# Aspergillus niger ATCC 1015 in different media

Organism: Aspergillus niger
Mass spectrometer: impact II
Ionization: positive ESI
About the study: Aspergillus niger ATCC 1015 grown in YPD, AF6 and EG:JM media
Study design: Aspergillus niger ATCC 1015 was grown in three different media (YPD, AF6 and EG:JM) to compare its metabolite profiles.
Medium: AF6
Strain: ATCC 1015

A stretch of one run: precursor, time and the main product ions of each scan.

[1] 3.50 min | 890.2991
# Peak m/z	I
133.0427	25
193.0653	100
285.0570	30
299.0724	27
321.0790	38
335.0959	84
339.0895	24
353.1058	48
449.1273	43
495.1341	28

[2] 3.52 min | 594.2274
# Peak m/z	I
133.0436	35
161.0406	40
179.0498	40
187.0187	77
217.0656	36
233.0244	32
235.0767	100
253.0887	41
289.0880	32
363.1273	99

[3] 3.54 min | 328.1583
# Peak m/z	I
111.0382	20
129.0482	100
147.0592	45
157.0033	9
190.9268	16
199.0520	8
201.0332	21
219.0462	54
279.0883	17
281.0968	8

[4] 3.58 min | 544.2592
# Peak m/z	I
133.0797	30
205.0664	42
217.0639	33
217.1030	36
236.1467	35
281.9552	32
299.9695	33
333.1147	34
505.2297	40
542.2446	100

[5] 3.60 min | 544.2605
# Peak m/z	I
117.0127	26
155.0648	23
236.1452	28
247.0775	22
289.0887	20
290.9144	21
333.1158	39
359.1300	22
524.2376	21
542.2455	100

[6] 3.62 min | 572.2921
# Peak m/z	I
133.0428	62
133.0804	63
211.1406	73
233.0258	88
259.0378	66
302.8889	66
303.0405	64
343.9114	72
357.8772	64
421.1672	100

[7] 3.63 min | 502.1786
# Peak m/z	I
117.0127	58
161.0390	55
177.1071	22
181.0808	17
187.0188	100
205.0292	22
233.0251	47
249.0954	19
289.0882	40
347.0608	19

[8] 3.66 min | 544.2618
# Peak m/z	I
117.0123	63
133.0803	27
161.0385	37
195.1176	36
199.0918	34
223.0763	32
314.9608	36
333.1176	58
377.1435	42
542.2443	100

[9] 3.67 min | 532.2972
# Peak m/z	I
133.0429	35
139.0328	88
157.0441	76
161.0386	80
175.0551	41
179.0496	43
187.0191	39
193.0661	100
205.0292	29
243.0814	33

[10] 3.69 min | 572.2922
# Peak m/z	I
187.0175	100
203.9666	74
211.1369	58
223.9730	75
227.9676	99
296.8586	64
303.0064	59
304.9562	80
321.9742	80
363.0348	66

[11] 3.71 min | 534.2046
# Peak m/z	I
133.0437	66
139.0332	55
157.0444	50
161.0388	73
179.0492	32
187.0184	30
193.0657	100
243.0819	33
289.0878	26
463.1440	43

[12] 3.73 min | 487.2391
# Peak m/z	I
133.0806	44
187.0193	57
211.1408	100
256.2602	37
269.0598	42
285.0207	39
289.0846	37
328.8906	37
336.1741	38
414.8365	77

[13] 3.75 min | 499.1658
# Peak m/z	I
133.0436	40
161.0389	70
179.0493	50
187.0184	95
205.0305	38
233.0248	100
243.0807	40
289.0880	31
301.0501	32
347.0578	31

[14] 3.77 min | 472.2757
# Peak m/z	I
133.0796	79
155.0657	75
177.1071	34
212.0457	30
217.1016	100
231.8917	26
233.0250	33
243.1172	30
261.1281	48
287.1456	58

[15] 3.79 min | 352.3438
# Peak m/z	I
113.0701	48
129.0486	47
169.9000	46
173.9566	67
193.1917	43
226.0477	55
227.0068	60
227.1952	100
267.0729	48
307.1325	40

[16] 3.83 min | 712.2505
# Peak m/z	I
157.0441	25
175.0539	30
179.0495	26
187.0186	26
193.0657	100
233.0240	26
289.0884	52
299.0735	28
335.0945	44
463.1443	34

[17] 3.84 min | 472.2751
# Peak m/z	I
125.0532	28
133.0800	73
155.0648	100
173.0762	21
177.1067	84
193.0656	36
199.0929	62
261.1295	99
335.0923	19
455.2492	23

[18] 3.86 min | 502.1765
# Peak m/z	I
235.1136	14
289.0892	22
393.0659	11
449.1280	94
450.1312	18
455.2484	51
456.2508	11
467.1400	16
500.3065	100
502.1754	10

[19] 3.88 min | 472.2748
# Peak m/z	I
133.0800	65
151.0898	22
155.0648	100
173.0753	39
177.1075	47
199.0913	53
243.1183	37
261.1302	78
305.1567	34
455.2483	47

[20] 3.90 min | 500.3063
# Peak m/z	I
125.0169	19
133.0432	16
143.0274	17
161.0386	21
187.0181	100
205.0295	15
233.0249	52
243.0817	38
285.0575	25
289.0885	46

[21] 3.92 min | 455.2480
# Peak m/z	I
155.0636	100
155.1009	69
169.9966	35
172.1284	30
175.0906	55
184.0119	29
211.1422	37
226.0603	33
281.2023	37
287.1455	51

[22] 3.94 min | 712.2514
# Peak m/z	I
157.0437	23
161.0389	25
175.0544	24
193.0655	100
285.0577	21
289.0886	33
335.0952	56
353.1061	21
403.1223	23
449.1282	37

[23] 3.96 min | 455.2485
# Peak m/z	I
133.0802	49
172.1274	54
175.0911	47
193.0800	36
212.0451	45
243.1188	69
287.1443	47
308.1416	35
340.2386	75
453.2094	100

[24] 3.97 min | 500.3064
# Peak m/z	I
143.0281	33
161.0384	28
187.0180	60
189.0345	30
205.0293	16
233.0256	47
301.0526	61
329.0484	55
347.0591	100
375.0533	16

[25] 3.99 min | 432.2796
# Peak m/z	I
133.0798	100
134.0832	5
175.0910	4
177.1067	46
221.1342	5

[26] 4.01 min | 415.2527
# Peak m/z	I
115.0328	7
133.0803	12
143.0277	6
161.0401	10
187.0188	100
205.0291	17
233.0260	17
243.0823	8
289.0898	14
363.1266	9

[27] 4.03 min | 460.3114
# Peak m/z	I
133.0797	100
177.1070	64
198.0285	40
211.1389	42
217.0292	23
219.0444	25
234.0943	31
247.0957	25
310.1545	33
323.2218	22

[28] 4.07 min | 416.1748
# Peak m/z	I
125.0175	5
161.0397	5
187.0187	100
188.0224	11
203.0860	5
205.0291	16
233.0246	15
243.0829	13
289.0890	9
363.1260	6

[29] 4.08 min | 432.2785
# Peak m/z	I
133.0444	22
133.0793	100
177.1068	40
202.9380	25
233.9769	23
271.1201	66
276.9188	23
283.0379	26
289.1311	49
317.1170	28

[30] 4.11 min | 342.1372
# Peak m/z	I
115.0335	6
125.0180	18
143.0273	7
155.1009	36
172.1273	12
187.0189	100
187.1382	12
188.0216	7
233.0254	15
243.0813	16

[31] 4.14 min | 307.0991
# Peak m/z	I
143.0297	85
161.0370	47
164.8672	100
201.0481	53
203.0500	55
226.8873	49
251.1081	39
269.0997	40
303.2774	68
304.2830	60

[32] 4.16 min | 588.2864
# Peak m/z	I
117.0121	100
133.0795	36
155.0652	79
177.1071	41
205.0659	46
249.0924	75
333.1158	88
334.1177	27
521.2554	29
549.2542	28

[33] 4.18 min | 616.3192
# Peak m/z	I
117.0124	100
133.0798	64
155.0645	31
177.1056	27
205.0661	51
243.1163	23
249.0938	27
333.1163	65
378.1452	27
429.0109	22

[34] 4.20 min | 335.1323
# Peak m/z	I
149.0342	37
149.9923	100
171.0958	35
182.0313	44
206.8804	55
215.1241	57
232.1079	36
254.8643	37
262.8700	34
283.0515	41

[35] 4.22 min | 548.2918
# Peak m/z	I
117.0123	100
133.0800	49
161.0384	17
177.1071	38
205.0658	34
206.0697	6
221.1351	6
249.0929	42
293.1205	7
509.2560	11

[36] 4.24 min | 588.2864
# Peak m/z	I
117.0129	79
143.0290	45
155.0656	51
161.0393	61
177.1072	62
205.0661	51
249.0917	59
289.0884	76
377.1407	100
513.1980	77

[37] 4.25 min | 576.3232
# Peak m/z	I
117.0120	51
133.0788	58
171.9396	40
177.1078	37
187.0173	39
203.0869	100
211.1402	78
327.1010	40
363.1275	49
455.2500	36

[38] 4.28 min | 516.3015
# Peak m/z	I
133.0798	79
155.0649	79
173.0754	22
175.0913	21
177.1066	67
199.0920	50
243.1190	34
261.1299	100
287.1461	31
305.1565	43

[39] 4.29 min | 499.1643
# Peak m/z	I
177.1069	57
193.0658	36
243.1185	30
261.1298	97
289.0895	37
305.1565	100
349.1850	37
393.2095	28
449.1297	72
455.2488	44

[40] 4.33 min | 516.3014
# Peak m/z	I
133.0800	100
155.0647	88
173.0753	44
175.0910	34
177.1071	62
195.1178	53
199.0917	36
243.1193	37
287.1457	50
499.2749	51

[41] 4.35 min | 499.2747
# Peak m/z	I
115.0331	33
133.0437	50
133.0798	34
139.0331	99
157.0439	100
161.0389	33
175.0551	44
187.0187	88
193.0661	40
497.2373	56

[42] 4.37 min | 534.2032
# Peak m/z	I
133.0435	50
139.0330	43
157.0439	57
161.0389	48
175.0547	27
179.0497	38
187.0186	40
193.0657	100
243.0825	19
463.1442	23

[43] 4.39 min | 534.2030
# Peak m/z	I
133.0434	53
139.0330	37
157.0441	54
161.0388	42
175.0549	31
179.0499	38
187.0187	44
193.0656	100
243.0820	20
463.1443	25

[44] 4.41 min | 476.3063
# Peak m/z	I
131.0632	11
133.0798	100
134.0824	12
139.0331	23
157.0459	8
177.1067	67
178.1097	9
193.0643	8
221.1347	9
347.1732	12

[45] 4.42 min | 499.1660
# Peak m/z	I
133.0431	23
139.0334	19
157.0442	21
161.0389	11
187.0187	100
205.0304	17
233.0251	35
243.0829	25
285.0583	19
289.0889	21

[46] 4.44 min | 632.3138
# Peak m/z	I
117.0128	100
133.0799	57
155.0650	53
177.1069	62
205.0660	94
223.0765	32
249.0935	86
287.1462	39
333.1157	35
377.1429	33

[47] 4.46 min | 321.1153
# Peak m/z	I
111.0386	48
127.0327	29
139.0331	100
140.0372	17
178.0585	16
187.0190	65
190.9296	19
201.0464	19
212.9329	15
279.0915	31

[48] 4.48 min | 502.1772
# Peak m/z	I
143.0279	10
161.0387	12
187.0186	100
205.0294	15
233.0250	38
243.0823	33
257.0622	10
267.0474	9
285.0577	26
289.0885	27

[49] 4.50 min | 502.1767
# Peak m/z	I
125.0173	11
133.0434	11
143.0277	10
161.0390	15
187.0187	100
205.0291	22
233.0251	39
243.0824	38
285.0576	25
289.0887	28

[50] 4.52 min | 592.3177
# Peak m/z	I
117.0131	97
133.0801	100
155.0644	38
175.0912	45
177.1070	98
205.0660	58
249.0934	64
287.1479	26
305.1553	41
543.3019	33

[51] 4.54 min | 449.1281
# Peak m/z	I
115.0323	30
155.1004	36
172.1272	26
187.0188	100
189.0313	17
191.9213	23
199.0916	18
233.0228	21
260.0526	19
358.2514	21

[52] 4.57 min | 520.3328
# Peak m/z	I
133.0798	100
134.0838	8
175.0913	6
177.1069	78
178.1105	6
221.1339	14
503.3067	6

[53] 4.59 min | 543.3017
# Peak m/z	I
133.0797	34
155.0660	10
175.0124	11
177.1079	22
195.1176	9
217.0233	21
235.0359	20
361.1085	13
363.0850	9
541.2617	100

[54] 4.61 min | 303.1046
# Peak m/z	I
111.0383	100
112.0415	26
113.0534	25
125.0169	57
130.9850	28
139.0330	81
140.0362	23
148.9231	18
168.0048	27
227.1956	30

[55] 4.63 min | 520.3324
# Peak m/z	I
131.0645	14
133.0434	12
133.0798	100
143.0286	12
177.1070	76
179.0499	19
187.0187	13
221.1326	19
287.1464	12
503.3031	13

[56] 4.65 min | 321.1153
# Peak m/z	I
111.0379	12
125.0179	22
139.0334	37
167.9121	20
187.0194	29
190.9271	18
201.0341	100
230.0932	17
241.0596	14
279.0886	36

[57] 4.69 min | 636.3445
# Peak m/z	I
117.0124	51
133.0801	85
155.0644	49
173.0749	29
177.1067	100
205.0677	27
221.1326	27
249.0937	36
287.1460	35
587.3281	29

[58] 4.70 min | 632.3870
# Peak m/z	I
133.0797	100
155.0644	26
173.0759	29
177.1068	61
199.0917	26
217.1021	25
239.1441	33
287.1471	20
305.1566	26
587.3295	42

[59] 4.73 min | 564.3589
# Peak m/z	I
131.0641	5
133.0799	100
134.0833	6
175.0913	10
177.1069	79
178.1100	8
221.1341	13
265.1616	4
547.3328	5

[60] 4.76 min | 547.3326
# Peak m/z	I
133.0430	47
133.0799	100
161.0391	54
177.1070	53
179.0496	76
181.0795	43
199.0921	38
215.0501	48
232.1083	30
235.1134	66

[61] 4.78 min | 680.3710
# Peak m/z	I
117.0124	100
133.0797	63
161.0388	27
177.1066	64
205.0659	56
206.0692	7
221.1337	22
249.0932	81
250.0968	10
293.1203	14

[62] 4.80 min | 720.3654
# Peak m/z	I
117.0137	58
133.0797	85
155.0652	48
175.0898	43
177.1065	100
199.0910	59
205.0665	89
249.0930	53
287.1456	41
305.1602	39

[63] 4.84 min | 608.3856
# Peak m/z	I
131.0639	6
133.0798	100
134.0835	6
175.0909	10
177.1068	88
178.1103	8
221.1337	18
265.1615	5
591.3588	5

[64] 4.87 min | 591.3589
# Peak m/z	I
133.0798	100
155.0641	22
175.0912	17
177.1066	46
221.1349	13
239.1458	12
256.2610	16
361.1079	63
363.0840	14
395.1624	12

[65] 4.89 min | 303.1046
# Peak m/z	I
111.0380	84
139.0331	100
140.0364	8
157.0442	15

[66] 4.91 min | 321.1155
# Peak m/z	I
111.0379	33
125.0191	7
127.0330	14
139.0327	100
140.0370	7
149.0895	6
157.0432	15
187.0191	46
198.9785	8
279.0915	7

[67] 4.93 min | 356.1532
# Peak m/z	I
111.0378	18
125.0176	11
129.0486	9
133.0799	7
139.0330	100
140.0364	9
157.0438	52
187.0185	39
243.0830	6
247.0402	11

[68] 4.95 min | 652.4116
# Peak m/z	I
131.0639	6
133.0797	100
175.0909	14
177.1065	100
178.1099	9
219.1182	6
221.1338	19
265.1616	7
309.1880	5
635.3862	5

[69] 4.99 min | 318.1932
# Peak m/z	I
111.0381	18
133.0800	26
139.0327	100
155.1013	21
157.0440	45
172.1279	23
187.0196	31
208.9390	23
243.0813	22
256.2609	37

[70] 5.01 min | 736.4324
# Peak m/z	I
133.0798	88
155.0643	58
173.0756	25
177.1066	100
199.0914	32
221.1338	24
239.1446	24
243.1187	32
287.1452	29
305.1566	23

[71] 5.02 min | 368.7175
# Peak m/z	I
133.0800	100
144.0725	50
155.0643	43
166.0858	47
177.1069	72
194.1097	26
199.0924	27
239.1454	28
283.1711	31
305.1558	26

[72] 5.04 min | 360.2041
# Peak m/z	I
133.0799	95
139.0329	41
146.0868	21
155.0934	33
157.0438	57
177.1070	100
247.0416	37
248.0454	19
303.1042	20
304.1080	32

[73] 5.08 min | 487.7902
# Peak m/z	I
133.0798	73
177.1066	100
195.1177	61
199.0914	45
239.1452	55
243.1189	72
283.1717	59
287.1459	51
327.1989	44
331.1721	41

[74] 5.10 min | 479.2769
# Peak m/z	I
133.0798	100
155.0646	36
177.1065	87
195.1173	67
239.1446	67
243.1193	55
283.1722	65
287.1466	41
327.1985	37
331.1722	33

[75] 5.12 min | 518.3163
# Peak m/z	I
133.0799	93
177.1068	100
195.1176	80
199.0914	54
239.1447	87
243.1187	84
283.1719	67
287.1458	87
371.2258	52
501.2899	80

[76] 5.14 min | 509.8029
# Peak m/z	I
133.0796	100
177.1065	98
195.1179	66
199.0912	49
239.1445	82
243.1186	87
283.1721	48
287.1456	81
327.1985	47
331.1726	44

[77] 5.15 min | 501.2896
# Peak m/z	I
133.0799	88
177.1068	100
195.1179	56
239.1447	60
243.1190	56
283.1720	46
287.1452	52
327.1990	30
331.1729	32
371.2260	30

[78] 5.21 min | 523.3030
# Peak m/z	I
133.0799	82
177.1066	100
195.1176	70
199.0912	34
239.1447	62
243.1181	60
283.1716	44
287.1454	41
327.1981	45
331.1734	40

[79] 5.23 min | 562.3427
# Peak m/z	I
133.0798	79
177.1067	100
195.1178	60
239.1446	81
243.1186	63
283.1722	67
287.1457	69
327.1989	53
331.1729	45
545.3168	56

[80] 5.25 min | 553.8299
# Peak m/z	I
133.0797	80
177.1067	100
195.1176	63
239.1446	69
243.1183	58
283.1721	72
287.1455	59
327.1989	52
331.1723	57
371.2253	43

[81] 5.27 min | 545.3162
# Peak m/z	I
133.0797	87
177.1069	100
195.1180	35
221.1337	34
239.1447	66
243.1185	47
283.1724	53
287.1457	50
327.1986	55
371.2256	36

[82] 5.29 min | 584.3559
# Peak m/z	I
133.0798	76
177.1069	100
195.1177	53
239.1447	72
243.1188	58
283.1721	67
287.1457	60
327.1987	57
331.1729	44
371.2255	46

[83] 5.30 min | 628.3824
# Peak m/z	I
133.0798	76
177.1068	100
239.1449	58
243.1187	44
283.1722	63
287.1458	44
327.1988	48
331.1725	46
371.2255	43
375.1994	36

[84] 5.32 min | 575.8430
# Peak m/z	I
133.0796	94
177.1066	100
221.1336	32
239.1438	37
243.1186	44
283.1720	49
287.1450	39
327.1985	50
331.1720	37
371.2262	54

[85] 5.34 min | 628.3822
# Peak m/z	I
133.0799	73
177.1068	100
195.1177	40
239.1447	62
243.1187	46
283.1721	66
287.1455	54
327.1990	50
331.1727	45
375.1995	39

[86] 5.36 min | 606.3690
# Peak m/z	I
133.0798	69
177.1069	100
195.1178	34
221.1339	34
239.1450	51
243.1188	45
283.1723	56
287.1458	35
327.1994	41
371.2259	38

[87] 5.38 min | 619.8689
# Peak m/z	I
133.0797	85
177.1067	100
221.1338	35
239.1447	59
243.1185	49
283.1723	75
287.1458	51
327.1986	54
371.2257	44
415.2524	48

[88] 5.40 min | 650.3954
# Peak m/z	I
133.0800	72
177.1070	100
221.1340	37
239.1446	59
243.1188	38
283.1721	66
287.1459	42
327.1992	48
331.1728	42
371.2261	42

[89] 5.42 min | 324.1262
# Peak m/z	I
125.0177	15
161.0395	16
162.0856	10
187.0188	100
190.9284	11
198.9509	12
205.0299	10
214.9472	10
243.0834	10
279.0912	31

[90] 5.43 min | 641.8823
# Peak m/z	I
133.0800	86
177.1067	100
239.1447	53
283.1716	52
287.1461	38
327.1997	47
331.1730	43
371.2252	50
415.2520	38
639.6298	45

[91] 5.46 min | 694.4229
# Peak m/z	I
133.0799	78
177.1067	100
221.1339	39
239.1449	45
243.1186	34
283.1724	57
287.1462	38
327.1989	49
331.1728	35
371.2257	41

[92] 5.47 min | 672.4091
# Peak m/z	I
133.0800	71
177.1068	100
239.1446	47
283.1717	51
287.1459	37
327.1992	49
331.1722	36
371.2253	44
375.1992	34
415.2523	39

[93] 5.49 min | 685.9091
# Peak m/z	I
133.0800	69
177.1068	100
221.1337	39
239.1450	48
243.1188	41
283.1717	59
287.1465	52
327.1992	42
331.1718	44
371.2253	41

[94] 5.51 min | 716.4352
# Peak m/z	I
133.0799	69
177.1066	100
221.1339	38
239.1445	43
283.1719	48
287.1459	33
327.1990	49
331.1725	32
371.2258	37
375.1995	31

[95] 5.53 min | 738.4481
# Peak m/z	I
133.0799	66
177.1065	100
221.1338	39
239.1446	39
283.1720	50
287.1460	32
327.1991	46
331.1726	33
371.2253	40
415.2526	31

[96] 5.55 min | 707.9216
# Peak m/z	I
133.0799	100
177.1069	87
221.1338	43
239.1451	29
283.1721	58
287.1456	43
327.1986	57
331.1729	24
371.2259	60
415.2538	23

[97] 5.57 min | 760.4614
# Peak m/z	I
133.0798	72
177.1068	100
221.1338	46
239.1443	28
283.1718	49
287.1459	35
327.1988	49
331.1731	32
371.2251	48
375.1992	33

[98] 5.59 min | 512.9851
# Peak m/z	I
133.0799	87
177.1067	100
221.1336	60
239.1447	47
283.1721	69
327.1983	58
371.2256	52
415.2523	53
459.2795	53
495.9590	57

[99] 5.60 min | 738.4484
# Peak m/z	I
133.0796	58
177.1069	100
221.1336	40
239.1455	32
263.1088	56
283.1732	33
287.1454	31
327.2000	37
371.2257	48
721.3835	35

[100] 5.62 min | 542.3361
# Peak m/z	I
133.0802	69
177.1068	100
239.1454	48
283.1723	59
327.1989	59
371.2257	53
415.2524	64
459.2807	44
525.3083	58
525.6461	44

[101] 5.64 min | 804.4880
# Peak m/z	I
133.0794	58
175.0898	29
177.1069	100
221.1335	48
239.1453	29
287.1451	45
327.2007	46
371.2254	27
375.1994	32
419.2278	27

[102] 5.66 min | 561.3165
# Peak m/z	I
133.0795	100
177.1071	90
221.1325	31
239.1450	38
243.1178	28
283.1724	36
287.1454	27
327.1996	40
371.2254	28
415.2536	27

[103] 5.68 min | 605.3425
# Peak m/z	I
131.0274	75
133.0800	85
177.1069	100
195.1172	40
221.1334	49
239.1449	55
243.1192	54
263.1093	43
283.1720	53
287.1454	66

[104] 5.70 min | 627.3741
# Peak m/z	I
131.0273	44
133.0796	58
177.1069	100
195.1179	41
239.1455	37
243.1191	43
263.1083	41
283.1719	56
287.1459	50
331.1721	45

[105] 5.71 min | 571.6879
# Peak m/z	I
177.1068	84
221.1332	35
235.1134	100
253.1234	55
327.2024	36
371.2249	51
415.2541	35
505.1923	97
551.3073	38
568.3317	40

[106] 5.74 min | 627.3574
# Peak m/z	I
131.0276	51
133.0796	91
177.1069	100
239.1446	63
243.1183	72
263.1086	49
283.1721	69
287.1460	58
327.1987	76
331.1732	47

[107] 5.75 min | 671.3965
# Peak m/z	I
131.0291	45
133.0796	87
177.1072	100
221.1340	55
239.1439	40
263.1093	38
283.1716	45
287.1448	48
327.1993	54
371.2254	52

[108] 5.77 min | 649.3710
# Peak m/z	I
131.0278	71
133.0806	59
177.1068	100
219.0819	28
221.1338	28
239.1446	50
243.1193	56
283.1716	31
287.1465	47
371.2246	31

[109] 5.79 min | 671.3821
# Peak m/z	I
131.0275	88
133.0795	100
177.1067	89
219.0817	49
239.1451	59
243.1189	52
263.1087	70
283.1724	67
287.1455	62
415.2527	52

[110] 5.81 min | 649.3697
# Peak m/z	I
133.0799	84
177.1072	100
219.0818	47
219.1177	46
221.1338	59
243.1188	59
283.1703	73
331.1740	55
371.2275	50
375.1979	57

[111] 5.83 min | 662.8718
# Peak m/z	I
133.0802	50
177.1079	100
194.1105	29
195.1180	29
221.1324	24
239.1440	27
283.1710	54
331.1719	24
415.2481	24
419.2278	24

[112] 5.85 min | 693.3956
# Peak m/z	I
131.0279	82
133.0799	97
177.1074	100
199.0917	48
221.1333	74
239.1440	93
243.1181	69
283.1717	61
327.1992	62
331.1731	50

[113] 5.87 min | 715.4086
# Peak m/z	I
131.0273	60
133.0800	70
177.1071	100
243.1195	48
263.1093	69
283.1735	47
287.1458	43
327.1994	57
331.1710	54
419.2283	52

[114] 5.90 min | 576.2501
# Peak m/z	I
133.0436	88
143.0280	38
161.0388	67
179.0498	91
181.0803	66
187.0187	33
189.1077	23
199.0915	47
235.1132	100
505.1912	30

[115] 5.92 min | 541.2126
# Peak m/z	I
131.0290	54
133.0428	88
154.1149	59
161.0388	73
171.1438	81
177.1063	100
195.1163	56
199.0901	63
246.9356	57
293.2181	58

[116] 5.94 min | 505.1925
# Peak m/z	I
184.0131	48
192.9545	52
238.1060	53
260.1417	51
268.2981	100
295.0080	73
312.9241	55
322.0945	66
324.2460	48
342.2562	53

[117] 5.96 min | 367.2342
# Peak m/z	I
176.1383	79
177.1436	18
180.9504	24
190.0835	14
194.1087	15
200.1590	12
226.9073	18
244.1537	100
245.1554	36
261.0255	45

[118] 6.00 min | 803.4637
# Peak m/z	I
131.0278	70
133.0805	46
177.1071	100
194.1106	43
219.0815	35
249.0942	37
287.1461	61
289.1611	53
325.0278	43
327.1982	41
